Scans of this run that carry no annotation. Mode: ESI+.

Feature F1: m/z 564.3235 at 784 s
105.069 | 29
106.078 | 2
119.070 | 5
120.065 | 1
132.068 | 1
134.098 | 39
135.098 | 3
162.097 | 4
273.127 | 7
275.178 | 100
276.176 | 21
277.180 | 2
288.096 | 2
290.147 | 11
291.151 | 3
317.219 | 1
319.100 | 1
320.177 | 2
337.112 | 1
346.168 | 2
348.175 | 5
368.150 | 2
389.038 | 1
402.216 | 2
451.236 | 55
452.233 | 17
453.250 | 4
461.263 | 1
462.262 | 2
526.557 | 1
546.253 | 2
550.188 | 1
561.230 | 1
561.367 | 1
562.328 | 7
564.320 | 14

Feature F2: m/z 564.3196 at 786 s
103.061 | 1
105.072 | 23
106.068 | 2
119.071 | 3
120.077 | 1
134.098 | 33
135.099 | 4
162.099 | 3
273.128 | 4
274.192 | 2
275.177 | 100
276.178 | 14
277.169 | 1
290.153 | 6
291.143 | 2
311.168 | 2
320.179 | 1
348.168 | 4
349.186 | 2
388.241 | 3
401.236 | 2
402.234 | 2
403.227 | 1
451.236 | 49
452.244 | 10
453.259 | 2
461.259 | 2
531.286 | 2
532.277 | 1
562.317 | 4
564.320 | 12

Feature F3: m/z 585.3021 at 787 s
275.180 | 37
277.086 | 36
316.139 | 30
318.118 | 42
319.105 | 44
322.126 | 31
323.127 | 38
325.124 | 30
334.157 | 52
337.170 | 41
341.128 | 55
342.141 | 44
374.151 | 40
379.171 | 36
421.189 | 44
426.138 | 36
429.162 | 41
430.210 | 68
435.285 | 30
438.221 | 37
448.256 | 100
449.140 | 65
451.185 | 29
456.225 | 59
466.252 | 42
535.309 | 32
539.202 | 42
566.302 | 68
567.294 | 61
568.296 | 34
569.231 | 66
570.266 | 52
571.283 | 30
582.332 | 29
583.289 | 70
583.451 | 37

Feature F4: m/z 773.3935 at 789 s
99.053 | 2
113.112 | 2
118.072 | 2
132.084 | 3
133.091 | 3
134.112 | 2
160.078 | 5
249.144 | 2
259.145 | 3
273.132 | 2
277.150 | 3
278.150 | 4
288.132 | 2
290.140 | 2
346.174 | 2
348.195 | 100
349.201 | 27
350.213 | 4
360.195 | 2
376.163 | 5
408.250 | 3
409.243 | 3
426.262 | 2
436.213 | 3
454.241 | 94
454.423 | 3
455.237 | 44
456.255 | 6
497.245 | 31
498.236 | 14
499.240 | 4
613.318 | 2
755.383 | 12
756.386 | 17
757.391 | 4
773.396 | 29

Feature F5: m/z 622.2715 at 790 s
130.064 | 10
258.073 | 1
259.089 | 77
260.093 | 15
261.101 | 2
275.176 | 1
277.098 | 100
278.100 | 23
279.108 | 2
297.099 | 1
338.153 | 9
339.151 | 2
356.163 | 54
357.167 | 13
467.211 | 1
485.223 | 70
486.226 | 22
487.222 | 4
619.288 | 1
620.303 | 1

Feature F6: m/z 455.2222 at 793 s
257.091 | 7
261.111 | 6
272.092 | 5
277.087 | 5
278.103 | 11
286.108 | 5
287.089 | 5
290.165 | 7
291.089 | 9
299.106 | 13
300.138 | 11
315.071 | 12
317.114 | 32
318.064 | 9
318.169 | 40
319.158 | 16
331.116 | 6
333.102 | 6
344.098 | 7
349.112 | 5
352.111 | 6
359.134 | 5
363.102 | 6
365.117 | 9
373.111 | 10
377.114 | 7
391.139 | 5
404.115 | 10
421.151 | 6
422.179 | 5
436.156 | 36
437.211 | 18
438.183 | 9
439.172 | 9
453.242 | 8
455.224 | 100

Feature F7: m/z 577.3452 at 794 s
107.086 | 1
110.074 | 8
111.070 | 1
122.076 | 2
123.082 | 9
124.086 | 3
137.087 | 1
253.107 | 1
265.115 | 1
277.213 | 4
278.212 | 1
279.100 | 1
280.105 | 1
281.121 | 1
283.115 | 7
284.117 | 1
287.088 | 1
295.220 | 2
296.259 | 1
312.085 | 1
319.190 | 1
346.092 | 1
398.172 | 1
416.274 | 1
419.241 | 1
450.244 | 1
499.172 | 1
531.187 | 1
557.265 | 1
558.275 | 1
559.333 | 2
560.336 | 1
574.343 | 1
574.433 | 1
575.299 | 25
577.344 | 100

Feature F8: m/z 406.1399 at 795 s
100.066 | 26
105.067 | 32
107.127 | 18
123.078 | 17
132.048 | 17
268.053 | 23
270.070 | 17
273.095 | 23
275.172 | 19
285.109 | 17
291.193 | 17
299.072 | 39
301.080 | 24
307.239 | 23
326.104 | 18
329.087 | 49
333.225 | 24
335.242 | 22
336.180 | 21
341.251 | 25
342.242 | 30
348.157 | 21
351.229 | 25
353.244 | 64
360.158 | 31
363.197 | 21
369.231 | 35
370.280 | 100
371.254 | 19
373.225 | 22
387.256 | 64
388.156 | 30
388.296 | 23
392.259 | 25
394.974 | 24
404.210 | 25

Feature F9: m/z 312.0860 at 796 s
91.068 | 44
93.031 | 65
95.093 | 46
104.036 | 58
106.080 | 43
108.073 | 42
109.056 | 37
111.044 | 38
121.027 | 100
130.074 | 45
135.068 | 39
144.046 | 59
148.031 | 47
149.033 | 64
160.081 | 42
248.280 | 53
252.089 | 44
259.246 | 38
263.090 | 35
264.113 | 47
267.105 | 46
268.126 | 50
269.160 | 38
275.203 | 37
276.197 | 38
277.052 | 42
277.220 | 42
282.145 | 41
284.144 | 41
292.148 | 37
293.153 | 71
295.100 | 47
295.237 | 39
298.067 | 37
310.011 | 45
310.162 | 65

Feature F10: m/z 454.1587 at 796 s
121.069 | 19
259.097 | 30
267.063 | 17
272.085 | 36
273.095 | 28
276.110 | 22
278.107 | 39
291.227 | 24
297.068 | 19
299.123 | 25
301.094 | 75
315.108 | 34
317.121 | 40
318.151 | 47
319.121 | 43
321.163 | 18
327.101 | 25
351.170 | 19
365.110 | 23
365.250 | 27
373.259 | 24
376.114 | 26
377.115 | 25
389.136 | 19
391.129 | 22
401.293 | 21
403.133 | 19
419.128 | 36
419.233 | 19
420.283 | 19
435.200 | 18
436.160 | 100
437.203 | 43
439.171 | 60
451.164 | 24
452.272 | 35

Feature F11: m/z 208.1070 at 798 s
91.049 | 3
92.027 | 5
93.047 | 1
97.024 | 1
101.040 | 2
102.046 | 5
103.055 | 33
104.052 | 10
105.045 | 2
106.066 | 2
115.054 | 5
116.054 | 4
117.061 | 5
118.065 | 7
119.043 | 4
120.048 | 6
126.050 | 1
127.054 | 2
128.051 | 29
129.051 | 11
130.067 | 100
131.072 | 24
132.056 | 3
137.048 | 5
143.074 | 3
144.082 | 7
145.087 | 1
146.084 | 10
148.076 | 2
154.070 | 10
155.070 | 3
162.096 | 2
172.082 | 24
173.083 | 3
190.090 | 2

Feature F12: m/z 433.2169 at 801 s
105.078 | 3
107.071 | 3
130.064 | 3
247.184 | 3
265.151 | 3
268.127 | 3
272.158 | 9
273.178 | 3
276.115 | 4
282.134 | 4
287.208 | 3
291.139 | 5
295.130 | 3
296.160 | 12
297.166 | 3
298.115 | 6
299.040 | 3
304.135 | 3
305.182 | 3
317.240 | 4
350.659 | 3
361.248 | 9
363.281 | 3
379.256 | 3
396.154 | 3
397.276 | 14
398.286 | 4
400.199 | 3
413.167 | 3
413.292 | 3
414.163 | 6
415.187 | 11
416.229 | 9
417.147 | 3
431.183 | 11
433.218 | 100

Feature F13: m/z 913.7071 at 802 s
275.182 | 7
299.072 | 5
310.149 | 5
322.063 | 5
325.102 | 4
336.160 | 5
356.103 | 5
384.167 | 5
385.187 | 5
387.774 | 4
389.113 | 5
400.366 | 21
401.362 | 100
402.361 | 37
412.805 | 5
416.126 | 6
416.260 | 5
419.150 | 6
421.130 | 5
427.261 | 4
430.285 | 5
432.131 | 4
463.066 | 5
464.249 | 5
466.258 | 7
479.173 | 6
495.189 | 5
508.363 | 5
532.225 | 5
546.291 | 5
560.218 | 5
573.283 | 5
578.324 | 5
592.191 | 4
594.344 | 6
603.460 | 5

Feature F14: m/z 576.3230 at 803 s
91.050 | 2
110.070 | 5
123.081 | 7
139.123 | 4
268.116 | 2
270.130 | 2
272.120 | 4
274.193 | 25
275.198 | 7
283.123 | 3
297.179 | 3
303.136 | 2
312.173 | 2
314.185 | 8
325.193 | 10
326.195 | 3
388.235 | 18
389.235 | 4
398.183 | 3
415.241 | 38
416.242 | 30
417.237 | 10
428.238 | 3
429.252 | 4
442.237 | 5
454.262 | 3
455.264 | 2
473.263 | 13
474.264 | 2
544.279 | 3
545.306 | 43
546.296 | 21
547.308 | 3
559.325 | 3
574.295 | 4
576.323 | 100

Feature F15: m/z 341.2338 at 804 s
91.041 | 4
95.082 | 5
97.066 | 4
99.038 | 4
100.072 | 4
102.060 | 3
105.070 | 7
107.064 | 5
123.115 | 4
132.081 | 4
256.162 | 4
264.093 | 4
266.050 | 4
275.789 | 4
277.191 | 5
283.069 | 4
287.235 | 4
288.109 | 4
296.145 | 6
297.186 | 7
305.217 | 4
307.214 | 4
308.150 | 6
309.092 | 6
311.196 | 4
313.113 | 4
321.131 | 6
322.129 | 6
323.223 | 16
324.230 | 6
326.128 | 8
328.055 | 4
339.089 | 7
339.162 | 7
339.288 | 4
341.231 | 100

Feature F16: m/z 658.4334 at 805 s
107.079 | 7
273.087 | 10
275.156 | 15
303.083 | 7
305.078 | 10
325.098 | 9
330.182 | 7
341.229 | 100
342.224 | 25
349.219 | 8
365.148 | 6
368.198 | 7
381.254 | 9
400.340 | 6
407.263 | 8
408.181 | 24
412.185 | 9
413.262 | 9
427.247 | 13
428.242 | 7
430.249 | 9
461.189 | 6
495.168 | 8
517.235 | 10
519.181 | 7
521.211 | 7
523.209 | 9
543.263 | 7
582.215 | 7
616.295 | 7
624.314 | 7
626.324 | 10
641.347 | 8
642.300 | 18
655.348 | 8
656.381 | 17

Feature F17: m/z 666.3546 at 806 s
120.083 | 44
121.089 | 7
130.079 | 3
131.061 | 13
132.101 | 3
270.117 | 10
288.133 | 92
289.141 | 14
290.143 | 3
303.115 | 3
320.150 | 8
329.191 | 3
341.234 | 3
347.199 | 99
348.203 | 21
349.200 | 3
355.120 | 4
374.180 | 7
375.169 | 6
383.155 | 5
407.283 | 3
445.218 | 3
481.265 | 3
503.241 | 9
504.249 | 3
505.278 | 4
506.280 | 16
507.277 | 9
521.246 | 3
618.304 | 9
619.317 | 3
634.331 | 100
635.334 | 54
636.335 | 16
664.379 | 3
666.352 | 21

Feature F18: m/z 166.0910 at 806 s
94.042 | 4
103.058 | 44
104.077 | 10
105.066 | 100
106.072 | 10
107.060 | 11
108.088 | 8
111.069 | 13
125.079 | 8
126.094 | 9
147.951 | 3
152.079 | 12

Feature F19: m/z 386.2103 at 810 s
91.049 | 27
93.059 | 19
94.068 | 30
105.080 | 40
117.067 | 25
118.051 | 26
119.087 | 20
120.083 | 34
121.068 | 25
122.076 | 29
153.143 | 36
181.134 | 22
261.161 | 23
281.142 | 19
287.245 | 56
291.246 | 21
304.114 | 21
305.231 | 21
311.110 | 21
312.134 | 26
331.211 | 29
333.222 | 31
336.895 | 22
341.254 | 34
351.123 | 23
351.233 | 59
352.234 | 29
353.230 | 25
366.247 | 29
367.224 | 51
368.176 | 19
369.237 | 100
370.167 | 22
371.240 | 22
383.286 | 20
384.239 | 65

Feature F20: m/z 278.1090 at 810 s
91.052 | 31
93.055 | 45
95.089 | 31
98.924 | 6
99.067 | 51
99.980 | 25
100.074 | 27
103.053 | 56
104.065 | 21
105.085 | 49
107.074 | 49
108.054 | 31
114.089 | 48
114.852 | 7
116.975 | 11
119.089 | 27
121.032 | 100
123.951 | 11
128.058 | 29
131.040 | 23
132.082 | 21
133.049 | 20
149.021 | 19
161.090 | 29
246.070 | 35
252.104 | 34
259.094 | 27
260.042 | 16
260.117 | 18
260.231 | 15
260.927 | 9
261.057 | 28
262.203 | 13
263.124 | 5
276.146 | 21

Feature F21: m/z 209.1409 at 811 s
91.056 | 13
94.066 | 7
95.061 | 4
96.061 | 5
96.129 | 3
97.036 | 4
97.074 | 6
98.052 | 30
102.044 | 9
103.050 | 11
104.045 | 7
106.072 | 11
108.042 | 7
114.100 | 8
115.055 | 100
115.931 | 1
117.055 | 8
118.046 | 7
119.053 | 3
119.133 | 4
125.071 | 7
130.072 | 27
131.059 | 7
134.035 | 5
139.061 | 5
140.058 | 8
145.006 | 2
145.864 | 1
147.097 | 6
150.078 | 7
172.073 | 4
191.956 | 2

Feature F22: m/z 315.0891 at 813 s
107.067 | 1
111.017 | 2
115.052 | 3
118.040 | 3
139.003 | 1
141.106 | 1
185.021 | 1
252.141 | 4
269.129 | 1
271.156 | 1
280.137 | 10
281.048 | 3
282.052 | 10
283.050 | 2
285.044 | 3
297.054 | 1
297.179 | 1
298.146 | 100
298.802 | 1
299.018 | 2
299.151 | 19
300.065 | 9
301.082 | 2
313.073 | 7
315.089 | 79

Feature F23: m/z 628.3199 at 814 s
105.069 | 6
130.076 | 2
134.097 | 14
162.096 | 3
272.119 | 6
273.115 | 6
281.161 | 8
288.134 | 4
298.214 | 3
309.160 | 100
310.165 | 21
311.171 | 5
326.191 | 4
337.098 | 3
348.173 | 6
354.117 | 4
355.267 | 5
373.276 | 5
428.312 | 3
431.270 | 4
450.236 | 3
481.238 | 12
485.196 | 3
492.205 | 6
590.352 | 4
597.270 | 3
597.369 | 3
608.378 | 4
609.339 | 4
610.294 | 3
611.182 | 2
611.300 | 4
612.348 | 3
625.338 | 10
626.358 | 11
628.322 | 11

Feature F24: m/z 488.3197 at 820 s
125.073 | 3
158.064 | 2
262.165 | 2
264.213 | 2
267.151 | 2
269.191 | 3
286.100 | 2
294.113 | 2
306.085 | 2
309.112 | 2
321.166 | 4
325.095 | 2
337.184 | 2
338.121 | 3
344.200 | 2
346.196 | 4
347.231 | 3
351.103 | 3
351.219 | 3
366.125 | 2
372.234 | 4
373.245 | 2
381.126 | 3
410.286 | 2
416.155 | 2
431.201 | 3
436.110 | 3
444.312 | 2
453.318 | 2
468.159 | 3
469.208 | 2
470.323 | 4
472.241 | 2
485.719 | 3
486.290 | 10
488.322 | 100

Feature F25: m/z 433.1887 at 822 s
115.053 | 1
117.061 | 3
125.072 | 2
130.066 | 13
131.069 | 2
132.055 | 2
142.066 | 1
143.076 | 8
144.076 | 2
150.057 | 1
258.073 | 2
268.143 | 5
269.146 | 1
284.140 | 52
285.143 | 8
286.144 | 3
294.129 | 3
296.141 | 100
297.142 | 18
298.155 | 11
379.260 | 1
416.215 | 1
431.212 | 2
433.185 | 2

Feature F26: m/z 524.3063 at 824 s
105.069 | 1
111.055 | 1
266.120 | 3
274.175 | 1
278.106 | 2
280.140 | 1
297.121 | 1
313.114 | 1
336.193 | 5
337.206 | 1
350.217 | 1
359.182 | 1
361.169 | 1
363.124 | 1
364.204 | 1
376.193 | 4
377.198 | 1
378.217 | 1
385.131 | 1
390.236 | 1
392.197 | 1
394.207 | 6
395.212 | 4
396.209 | 1
408.250 | 1
460.284 | 1
488.284 | 12
489.288 | 3
504.201 | 1
506.299 | 11
507.295 | 4
508.320 | 1
521.307 | 1
521.659 | 1
522.277 | 1
524.304 | 100

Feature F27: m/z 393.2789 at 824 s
96.040 | 39
104.063 | 27
105.067 | 25
106.069 | 15
107.042 | 17
117.061 | 20
123.111 | 21
149.021 | 15
263.177 | 15
267.160 | 19
271.096 | 20
272.092 | 23
289.133 | 15
294.195 | 19
295.191 | 14
302.109 | 23
303.130 | 14
305.185 | 27
317.099 | 14
318.114 | 16
321.262 | 18
323.188 | 27
335.102 | 63
336.127 | 27
349.279 | 22
355.264 | 37
356.260 | 26
359.105 | 25
359.381 | 17
360.159 | 22
366.289 | 16
374.186 | 18
375.282 | 100
376.254 | 16
391.214 | 36
391.668 | 16

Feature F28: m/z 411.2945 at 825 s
94.051 | 10
95.079 | 21
97.096 | 11
98.092 | 10
105.069 | 11
107.082 | 14
114.095 | 16
119.089 | 14
131.084 | 8
132.050 | 13
146.023 | 10
270.128 | 8
273.111 | 15
275.103 | 11
278.097 | 8
282.115 | 10
288.156 | 9
293.193 | 25
310.128 | 11
312.207 | 8
321.212 | 9
338.234 | 10
365.255 | 9
366.334 | 8
369.170 | 9
375.262 | 56
378.254 | 8
380.165 | 9
392.174 | 16
392.281 | 18
393.107 | 17
393.285 | 100
394.302 | 57
395.110 | 17
395.293 | 20
409.207 | 12

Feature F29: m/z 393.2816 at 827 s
91.055 | 15
96.040 | 31
98.095 | 16
105.068 | 10
107.091 | 10
114.028 | 9
149.031 | 13
261.125 | 10
263.144 | 9
265.151 | 10
278.160 | 11
282.123 | 9
283.089 | 13
290.136 | 11
292.083 | 13
299.195 | 9
303.094 | 9
304.127 | 12
305.193 | 24
313.107 | 10
322.222 | 9
323.195 | 10
335.088 | 16
335.223 | 10
338.254 | 13
348.157 | 20
355.256 | 25
356.252 | 15
360.109 | 13
364.117 | 14
367.099 | 13
374.188 | 14
375.275 | 51
376.255 | 28
391.249 | 20
393.283 | 100

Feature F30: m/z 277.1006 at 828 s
91.052 | 9
98.055 | 3
100.075 | 9
105.063 | 32
106.096 | 8
107.072 | 8
108.071 | 3
111.045 | 8
112.993 | 6
113.095 | 3
115.080 | 9
117.069 | 9
119.062 | 11
121.028 | 6
123.069 | 5
124.127 | 2
128.072 | 3
130.063 | 22
133.049 | 11
149.030 | 12
156.060 | 10
228.066 | 9
258.083 | 9
258.171 | 7
258.889 | 4
259.084 | 100
259.733 | 4
260.100 | 32
260.315 | 5
261.106 | 8
262.072 | 11
266.869 | 2
267.177 | 4
267.866 | 3
275.129 | 27

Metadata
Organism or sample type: Micromonospora aurantiaca
Mass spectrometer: micrOTOF-Q II
Preparation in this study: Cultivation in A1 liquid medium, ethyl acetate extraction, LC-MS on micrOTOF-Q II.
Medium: A1 liquid medium
Extract: ethyl acetate
Material: culture extract
Project: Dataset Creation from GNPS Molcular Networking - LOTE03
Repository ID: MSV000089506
